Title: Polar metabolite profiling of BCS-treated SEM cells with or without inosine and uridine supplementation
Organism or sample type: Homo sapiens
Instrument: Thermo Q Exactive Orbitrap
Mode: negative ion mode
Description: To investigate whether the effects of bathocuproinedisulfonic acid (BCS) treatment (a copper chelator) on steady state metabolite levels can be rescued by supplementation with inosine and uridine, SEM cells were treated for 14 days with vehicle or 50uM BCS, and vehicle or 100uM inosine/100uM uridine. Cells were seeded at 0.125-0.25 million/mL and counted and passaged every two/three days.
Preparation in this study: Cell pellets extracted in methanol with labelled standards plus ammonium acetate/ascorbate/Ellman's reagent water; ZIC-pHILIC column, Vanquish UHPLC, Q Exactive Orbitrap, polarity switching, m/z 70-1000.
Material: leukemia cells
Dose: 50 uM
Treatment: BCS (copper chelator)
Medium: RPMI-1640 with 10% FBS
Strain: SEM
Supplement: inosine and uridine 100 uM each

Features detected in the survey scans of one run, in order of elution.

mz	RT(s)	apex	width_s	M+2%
356.976	747	3.6e4	13	-
235.027	747	3.5e4	8	-
174.964	747	3.4e4	11	-
78.959	748	8.8e4	26	-
365.975	748	4.6e4	8	-
130.016	748	4.1e4	46	-
210.034	748	3.9e4	44	-
96.985	748	3.9e4	5	-
393.068	748	3.7e4	22	-
531.027	748	3.6e4	11	-
294.974	748	3.5e4	13	-
349.041	749	1.2e6	19	4
521.983	749	1.1e6	29	4
99.009	749	6.3e5	8	-
543.951	749	5.4e5	30	-
545.949	749	1.0e5	28	-
405.067	749	6.3e4	70	-
80.012	749	5.1e4	20	-
124.005	749	4.4e4	6	-
395.046	749	3.7e4	17	-
345.058	750	2.6e5	14	-
271.473	750	2.2e5	30	-
392.036	750	8.4e4	41	-
277.020	750	4.9e4	12	-
397.043	751	6.0e4	46	-
469.083	751	4.2e4	22	-
309.046	753	7.9e4	47	-
232.925	753	5.5e4	22	-
135.021	753	3.5e4	13	-
503.981	754	2.4e5	30	-
390.037	754	1.4e5	23	-
258.025	754	6.2e4	29	-
271.974	754	6.0e4	30	-
272.992	754	4.7e4	34	-
316.031	754	4.4e4	16	-
99.009	755	6.3e5	6	-
289.020	755	5.0e5	18	-
231.015	755	2.9e5	22	-
449.038	755	7.0e4	20	-
424.054	755	5.4e4	46	-
243.015	755	4.7e4	30	-
509.059	755	4.3e4	18	-
184.962	755	4.2e4	37	-
490.874	755	4.0e4	23	-
111.029	755	3.4e4	14	-
154.964	755	3.2e4	24	-
127.005	756	1.5e6	5	-
245.030	756	3.7e5	18	-
187.026	756	1.6e5	25	-
187.997	756	6.0e4	13	-
565.935	756	6.0e4	38	-
140.000	756	4.5e4	32	-
186.042	756	3.7e4	25	-
197.010	756	3.6e4	6	-
313.997	756	3.4e4	5	-
169.015	757	3.2e5	22	-
159.031	757	3.1e5	19	-
217.036	757	9.7e4	44	-
197.980	757	7.2e4	13	-
171.031	757	4.8e4	37	-
335.026	759	8.4e4	28	-
347.008	759	8.4e4	16	-
304.039	759	4.6e4	17	-
557.081	759	4.6e4	17	-
450.999	759	4.0e4	12	-
185.156	759	3.9e4	12	-
215.998	759	3.8e4	11	-
439.073	759	3.8e4	5	-
586.993	759	3.5e4	36	-
219.015	760	2.4e5	22	-
285.025	760	2.1e5	19	-
231.051	760	1.4e5	20	-
208.977	760	1.1e5	13	-
301.020	760	9.1e4	30	-
466.974	760	8.3e4	19	-
286.971	760	6.9e4	14	-
229.036	760	6.7e4	32	-
361.022	760	5.0e4	24	-
169.989	760	3.9e4	23	-
373.041	760	2.8e4	8	-
408.059	760	2.7e4	12	-
229.959	761	9.7e5	37	-
379.033	761	4.3e5	17	-
378.037	761	1.4e5	16	-
205.000	761	1.1e5	30	-
584.092	761	5.6e4	16	-
143.036	761	5.3e4	18	-
180.031	761	4.8e4	25	-
398.957	761	4.4e4	8	-
138.972	761	4.1e4	8	-
297.047	761	3.5e4	8	-
303.036	762	3.9e5	20	-
157.015	762	2.7e5	26	-
265.020	762	9.8e4	65	-
175.018	762	9.1e4	40	-
332.063	762	8.9e4	12	-
260.993	762	8.2e4	198	-
335.043	762	8.1e4	11	-
202.984	762	7.0e4	40	-
235.010	762	4.7e4	17	-
86.758	762	3.4e4	10	-
281.015	762	2.6e4	11	-
99.009	763	6.1e5	8	-
185.010	763	1.6e5	24	-
167.000	763	1.2e5	24	-
138.969	763	8.5e4	30	-
265.056	763	5.3e4	28	-
198.017	763	3.7e4	13	-
143.000	765	7.6e5	26	-
124.989	765	3.1e5	18	-
231.955	765	1.1e5	25	-
369.008	765	1.0e5	19	-
210.987	765	8.1e4	17	-
365.008	765	2.8e4	10	-
199.026	766	5.6e4	74	-
124.042	766	4.1e4	82	-
185.083	766	3.9e4	18	-
329.855	766	3.8e4	14	-
118.006	766	3.5e4	29	-
272.471	766	3.4e4	6	-
282.993	766	2.5e4	8	-
185.970	767	1.4e5	29	-
113.979	767	7.7e4	17	-
346.042	767	5.4e4	17	-
567.065	767	5.3e4	55	-
427.958	767	3.4e4	28	-
135.972	767	2.8e4	14	-
187.967	768	1.2e6	18	-
230.963	768	7.7e4	34	-
351.021	768	4.4e4	13	-
208.987	768	3.8e4	11	-
277.020	768	3.4e4	18	-
143.977	769	5.1e5	17	-
189.963	769	5.9e4	16	-
584.977	769	5.7e4	31	-
659.092	769	3.9e4	11	-
279.036	769	3.6e4	24	-
415.051	769	3.5e4	20	-
185.119	769	2.5e4	8	-
307.031	771	3.6e5	18	-
406.031	771	4.1e4	14	-
437.057	771	3.4e4	26	-
375.057	771	2.8e4	10	-
591.084	772	1.1e5	19	-
188.970	772	5.7e4	19	-
327.857	772	5.2e4	24	-
255.015	772	4.8e4	32	-
127.010	772	3.7e4	7	-
790.940	772	3.7e4	25	-
184.026	772	3.1e4	11	-
334.998	772	2.9e4	18	-
373.022	773	1.6e5	26	-
407.027	773	1.5e5	29	-
366.040	773	5.6e4	18	-
372.026	773	5.0e4	19	-
124.018	773	3.5e4	12	-
99.009	774	6.8e5	130	-
246.953	774	6.5e4	24	-
341.073	774	3.9e4	17	-
257.925	774	3.2e4	11	-
521.059	775	2.5e5	37	-
370.955	775	2.2e5	19	-
72.993	775	1.7e5	18	-
389.017	775	9.8e4	18	-
170.995	775	5.5e4	69	-
180.976	775	4.9e4	13	-
335.043	775	4.4e4	8	-
317.051	775	4.2e4	14	-
100.004	775	4.0e4	19	-
388.018	775	3.6e4	13	-
116.008	775	3.5e4	17	-
162.014	775	2.9e4	10	-
365.036	777	2.4e5	19	-
292.978	777	1.7e5	20	-
146.019	777	8.1e4	36	-
291.981	777	4.9e4	19	-
448.932	777	4.2e4	19	-
241.218	777	3.8e4	18	-
194.928	777	3.5e4	25	-
90.971	777	3.1e4	22	-
520.062	779	6.1e4	32	-
369.959	779	6.0e4	16	-
125.997	779	4.2e4	16	-
429.058	779	4.0e4	19	-
127.078	779	2.8e4	10	-
367.052	780	5.4e5	71	-
394.944	780	4.3e4	10	-
509.059	780	3.8e4	7	-
186.989	780	3.6e4	16	-
247.010	780	3.0e4	11	-
197.997	781	4.7e4	10	-
281.249	781	2.9e4	16	-
319.031	783	4.3e5	30	-
140.984	783	8.9e4	17	-
537.054	783	6.6e4	24	-
142.016	783	5.5e4	83	-
124.005	783	4.9e4	88	-
441.015	783	4.4e4	16	-
368.055	784	7.6e4	70	-
259.977	784	5.1e4	42	-
522.062	784	4.9e4	41	-
143.036	784	4.0e4	29	-
212.003	784	3.8e4	10	-
169.989	784	3.4e4	113	-
102.020	784	3.1e4	11	-
387.057	785	9.8e4	20	-
343.031	785	6.2e4	20	-
359.024	785	4.3e4	23	-
210.992	785	4.3e4	18	-
243.051	785	4.2e4	14	-
467.068	785	4.0e4	23	-
440.011	786	1.1e5	16	-
172.063	786	7.3e4	11	-
502.013	786	6.1e4	14	-
130.089	786	4.4e4	47	-
367.040	786	4.1e4	17	-
345.058	787	9.7e5	14	4
240.052	787	5.9e5	13	-
342.044	787	4.9e5	14	12
216.052	787	2.8e5	13	-
418.030	787	2.3e5	14	-
364.026	787	1.5e5	13	-
146.047	787	1.0e5	20	-
424.036	787	9.5e4	12	-
284.041	787	8.9e4	16	-
276.987	787	7.5e4	259	-
663.116	787	7.2e4	10	-
386.008	787	5.8e4	17	-
358.018	787	5.5e4	14	-
128.529	787	5.2e4	8	-
685.098	787	4.4e4	6	-
523.075	787	4.4e4	13	-
159.529	789	2.4e5	12	-
425.038	789	8.4e4	19	-
209.010	789	7.0e4	20	-
505.064	789	6.8e4	7	-
196.062	789	4.2e4	13	-
318.047	789	4.1e4	44	-
334.998	789	2.9e4	18	-
121.001	789	2.8e4	13	-
170.981	789	2.6e4	5	-
373.041	790	2.0e5	19	-
239.020	790	6.0e4	28	-
237.004	790	4.1e4	52	-
314.006	790	4.1e4	52	-
180.031	790	3.6e4	19	-
226.182	790	3.2e4	12	-
135.021	790	2.6e4	8	-
495.062	790	2.6e4	13	-
419.047	791	4.1e5	20	-
461.993	791	6.8e4	18	-
635.093	791	6.2e4	16	-
215.020	791	5.9e4	23	-
255.015	791	3.4e4	8	-
365.994	791	3.4e4	8	-
467.049	791	3.3e4	12	-
557.081	791	3.2e4	22	-
156.003	791	3.2e4	34	-
391.052	791	3.0e4	17	-
435.078	792	2.9e5	47	-
187.959	792	1.4e5	19	-
189.956	792	5.3e4	14	-
235.046	792	3.6e4	16	-
135.972	792	2.8e4	12	-
257.030	793	2.3e5	25	-
178.999	793	7.9e4	23	-
335.062	793	6.5e4	23	-
401.057	793	2.9e4	19	-
231.948	795	1.1e6	19	39
321.047	795	1.8e5	29	-
389.985	795	4.0e4	67	-
166.045	795	3.7e4	54	-
277.020	795	3.4e4	18	-
160.026	795	3.1e4	16	-
331.031	796	4.0e5	92	-
372.971	796	1.2e5	119	-
570.998	796	8.7e4	48	-
329.846	796	6.4e4	20	-
715.944	796	3.7e4	23	-
241.218	796	3.6e4	72	-
171.031	796	3.2e4	21	-
436.081	797	5.4e4	46	-
197.997	797	3.7e4	28	-
346.042	797	3.2e4	11	-
197.010	798	1.4e5	23	-
533.078	798	6.6e4	20	-
181.015	798	6.5e4	20	-
315.036	798	4.3e4	13	-
437.057	798	4.0e4	34	-
333.842	798	3.9e4	12	-
206.031	798	3.5e4	91	-
187.062	798	3.0e4	12	-
275.041	799	9.1e5	19	-
331.844	799	7.4e4	19	-
355.052	799	3.3e4	22	-
194.047	799	3.3e4	13	-
227.020	801	2.1e5	23	-
175.018	801	8.8e4	76	-
273.061	801	7.5e4	21	-
164.029	801	3.7e4	14	-
258.008	801	3.6e4	13	-
359.043	801	3.6e4	8	-
88.040	801	3.3e4	81	-
219.042	801	2.4e4	6	-
175.032	802	7.9e4	80	-
145.100	802	7.5e4	19	-
193.025	802	4.8e4	54	-
124.018	802	2.6e4	10	-
329.015	802	2.5e4	8	-
171.001	802	2.3e4	12	-
80.965	803	8.5e5	6	-
200.003	803	2.4e4	6	-
291.072	804	5.9e4	14	-
403.052	804	4.1e4	115	-
185.083	804	3.5e4	45	-
377.036	805	4.5e4	42	-
516.966	805	4.1e4	25	-
309.046	805	3.8e4	22	-
365.009	805	2.6e4	5	-
111.030	805	2.4e4	6	-
87.009	807	5.1e5	137	-
359.026	808	1.0e5	17	-
385.042	808	7.0e4	24	-
332.034	808	6.1e4	83	-
174.964	808	4.2e4	24	-
221.083	808	3.8e4	54	-
311.004	808	3.2e4	24	-
393.031	809	8.3e4	18	-
194.941	809	3.4e4	25	-
391.052	809	3.1e4	16	-
313.878	809	2.7e4	10	-
401.057	809	2.6e4	11	-
160.026	809	2.1e4	7	-
153.114	810	1.4e5	22	-
356.976	810	6.3e4	126	-
398.017	810	3.0e4	25	-
250.145	810	2.7e4	10	-
240.871	810	2.4e4	6	-
609.097	810	2.1e4	10	-
398.957	811	3.7e4	34	-
138.003	811	3.1e4	75	-
395.046	813	5.0e4	28	-
269.030	813	4.2e4	17	-
314.887	813	2.6e4	14	-
123.030	813	2.3e4	14	-
253.002	814	4.5e4	64	-
265.148	814	3.1e4	17	-
241.003	814	3.0e4	7	-
205.000	814	2.8e4	6	-
391.982	814	2.5e4	10	-
353.036	814	2.3e4	17	-
259.009	815	2.8e5	16	-
315.000	815	6.6e4	16	-
479.049	815	4.5e4	13	-
151.041	815	4.2e4	47	-
135.972	815	3.8e4	33	-
228.014	815	3.7e4	138	-
272.883	815	3.6e4	17	-
185.156	815	3.0e4	35	-
217.977	815	3.0e4	37	-
143.036	815	3.0e4	10	-
260.873	815	2.3e4	14	-
100.012	816	4.1e4	25	-
445.062	816	3.5e4	11	-
345.047	816	2.7e4	11	-
428.933	816	2.6e4	11	-
294.974	816	2.4e4	22	-
80.965	818	8.6e5	20	-
273.025	818	2.3e5	21	-
336.057	818	2.1e5	14	-
394.938	818	6.9e4	46	-
311.880	818	4.1e4	42	-
174.964	818	3.7e4	5	-
222.983	818	3.1e4	10	-
359.043	818	2.9e4	11	-
463.073	818	2.8e4	22	-
341.073	818	2.7e4	34	-
98.743	818	2.0e4	40	-
96.960	819	7.2e5	81	-
370.042	819	4.3e4	19	-
175.087	819	4.0e4	71	-
576.067	819	3.8e4	20	-
293.997	819	3.8e4	35	-
136.864	819	3.4e4	11	-
210.993	819	3.3e4	10	-
394.999	819	3.1e4	10	-
121.001	819	3.0e4	31	-
204.031	819	2.6e4	14	-
380.047	820	9.7e4	17	-
369.008	820	7.7e4	14	-
231.051	820	3.7e4	30	-
127.041	820	3.4e4	34	-
166.052	820	2.9e4	14	-
180.031	820	2.9e4	30	-
285.025	821	3.0e5	22	-
317.015	821	1.2e5	22	-
174.014	821	5.6e4	34	-
168.083	821	2.7e4	29	-
450.999	821	2.4e4	12	-
155.011	821	2.2e4	29	-
